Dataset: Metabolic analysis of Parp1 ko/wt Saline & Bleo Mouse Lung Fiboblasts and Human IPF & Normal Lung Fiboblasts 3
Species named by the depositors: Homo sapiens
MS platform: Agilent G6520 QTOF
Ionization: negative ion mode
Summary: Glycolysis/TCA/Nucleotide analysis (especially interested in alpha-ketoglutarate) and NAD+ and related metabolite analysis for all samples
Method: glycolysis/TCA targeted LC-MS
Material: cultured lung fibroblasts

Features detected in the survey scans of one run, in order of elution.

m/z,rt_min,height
693.970,20.24,5.5e2
299.003,20.25,6.6e2
371.975,20.25,6.6e2
304.917,20.25,5.4e2
257.928,20.27,6.7e2
117.017,20.29,1.1e3
373.970,20.29,6.6e2
478.882,20.29,6.3e2
340.938,20.30,8.7e2
371.973,20.30,7.8e2
195.905,20.30,6.4e2
116.025,20.30,6.0e2
293.995,20.32,9.8e2
229.012,20.32,9.4e2
233.927,20.32,6.3e2
335.903,20.32,5.6e2
116.966,20.34,7.6e2
378.988,20.35,1.0e3
433.291,20.35,4.8e2
487.285,20.37,1.0e3
257.924,20.37,7.0e2
285.094,20.37,5.6e2
1008.001,20.39,6.7e2
208.073,20.39,4.8e2
176.044,20.40,7.5e2
193.052,20.40,7.4e2
503.274,20.40,4.6e2
129.018,20.42,8.2e2
143.106,20.42,7.4e2
276.931,20.42,6.1e2
227.199,20.42,5.9e2
260.919,20.42,4.9e2
192.024,20.44,1.0e3
755.981,20.45,9.8e2
241.217,20.45,6.0e2
728.991,20.45,6.0e2
332.915,20.47,7.2e2
335.898,20.47,6.2e2
450.945,20.47,5.0e2
314.905,20.49,9.3e2
143.107,20.49,8.1e2
364.887,20.49,6.1e2
329.919,20.49,5.2e2
195.907,20.50,5.7e2
116.968,20.52,7.3e2
198.951,20.52,6.2e2
958.356,20.52,4.7e2
229.011,20.54,9.7e2
256.237,20.54,9.6e2
261.058,20.54,9.0e2
257.921,20.54,8.9e2
152.935,20.54,6.6e2
177.041,20.54,4.7e2
311.910,20.55,6.1e2
289.030,20.55,5.6e2
130.085,20.55,5.2e2
272.882,20.57,1.2e3
259.019,20.57,9.1e2
259.920,20.57,7.1e2
459.024,20.57,5.1e2
171.136,20.59,7.5e2
313.907,20.59,6.7e2
176.982,20.59,6.6e2
1007.994,20.60,7.7e2
196.904,20.60,7.3e2
310.902,20.60,5.8e2
235.181,20.60,5.1e2
293.996,20.60,4.6e2
129.091,20.62,5.2e2
478.886,20.62,4.7e2
138.981,20.64,8.9e2
558.062,20.64,8.8e2
700.964,20.65,8.9e2
397.537,20.65,5.3e2
168.989,20.65,5.0e2
260.922,20.67,5.2e2
288.956,20.69,8.3e2
536.896,20.69,7.8e2
281.248,20.69,6.4e2
858.977,20.69,5.2e2
156.941,20.70,8.9e2
121.032,20.70,7.5e2
476.932,20.70,6.1e2
199.000,20.70,5.1e2
310.909,20.70,4.6e2
241.010,20.72,9.3e2
304.919,20.72,8.6e2
438.950,20.72,8.0e2
335.902,20.72,5.8e2
678.981,20.74,6.9e2
249.033,20.74,6.6e2
365.937,20.74,6.2e2
195.904,20.74,6.0e2
158.924,20.74,5.4e2
433.292,20.74,5.3e2
208.069,20.74,5.3e2
440.890,20.74,5.0e2
177.043,20.74,4.8e2
444.914,20.75,9.3e2
1177.237,20.75,4.8e2
260.918,20.75,4.8e2
259.022,20.77,9.1e2
348.920,20.77,5.3e2
156.939,20.79,1.1e3
257.925,20.79,6.9e2
400.952,20.79,5.3e2
337.900,20.79,5.2e2
288.950,20.80,1.1e3
354.958,20.80,5.3e2
176.896,20.80,4.6e2
310.903,20.82,5.7e2
620.018,20.82,5.7e2
301.009,20.82,5.1e2
652.042,20.85,9.6e2
425.063,20.85,7.8e2
846.065,20.85,7.7e2
176.985,20.85,5.8e2
405.559,20.87,9.4e2
418.918,20.87,5.4e2
819.090,20.88,6.6e2
522.889,20.88,5.1e2
285.100,20.90,7.7e2
782.012,20.90,6.2e2
853.091,20.90,5.7e2
116.966,20.92,7.0e2
521.012,20.92,6.8e2
135.046,20.92,5.3e2
994.029,20.92,4.7e2
115.074,20.93,8.2e2
761.079,20.93,7.1e2
741.088,20.93,5.8e2
304.916,20.93,5.0e2
989.008,20.93,4.9e2
481.530,20.93,4.9e2
890.061,20.95,7.3e2
581.966,20.95,6.7e2
894.072,20.95,5.0e2
433.297,20.95,4.6e2
233.923,20.95,4.6e2
407.547,20.97,1.0e3
389.040,20.97,1.0e3
284.266,20.97,7.6e2
340.985,20.97,7.0e2
882.023,20.97,7.0e2
929.051,20.97,6.5e2
461.053,20.98,1.0e3
1005.992,20.98,9.9e2
315.020,20.98,9.8e2
520.519,20.98,8.1e2
344.036,20.98,5.8e2
415.544,21.00,9.0e2
193.054,21.00,7.4e2
856.985,21.00,6.6e2
665.037,21.00,6.1e2
755.981,21.02,1.1e3
405.555,21.02,9.6e2
272.955,21.02,9.2e2
210.999,21.02,8.8e2
116.969,21.02,7.1e2
512.514,21.02,7.0e2
816.097,21.02,5.5e2
810.361,21.02,5.3e2
357.089,21.02,4.9e2
346.056,21.03,9.5e2
502.508,21.03,8.0e2
121.032,21.03,8.0e2
453.533,21.03,7.0e2
424.550,21.03,6.4e2
442.198,21.03,6.3e2
912.059,21.03,6.2e2
1187.106,21.03,5.2e2
762.090,21.05,1.2e3
846.070,21.05,8.8e2
176.982,21.05,6.9e2
389.543,21.05,6.1e2
819.095,21.05,6.0e2
259.920,21.05,5.5e2
793.105,21.05,5.3e2
129.092,21.05,5.1e2
814.089,21.07,1.1e3
800.076,21.07,1.0e3
784.079,21.07,7.9e2
473.520,21.07,7.5e2
195.905,21.07,5.0e2
490.532,21.08,9.9e2
820.084,21.08,7.1e2
641.050,21.08,5.4e2
759.067,21.08,4.8e2
389.044,21.10,1.2e3
780.039,21.10,1.2e3
249.036,21.10,7.1e2
387.725,21.10,6.1e2
393.535,21.10,5.5e2
481.529,21.10,5.4e2
958.337,21.10,4.7e2
818.067,21.12,8.3e2
235.179,21.12,5.2e2
786.042,21.13,5.1e2
848.071,21.13,5.1e2
378.528,21.15,9.1e2
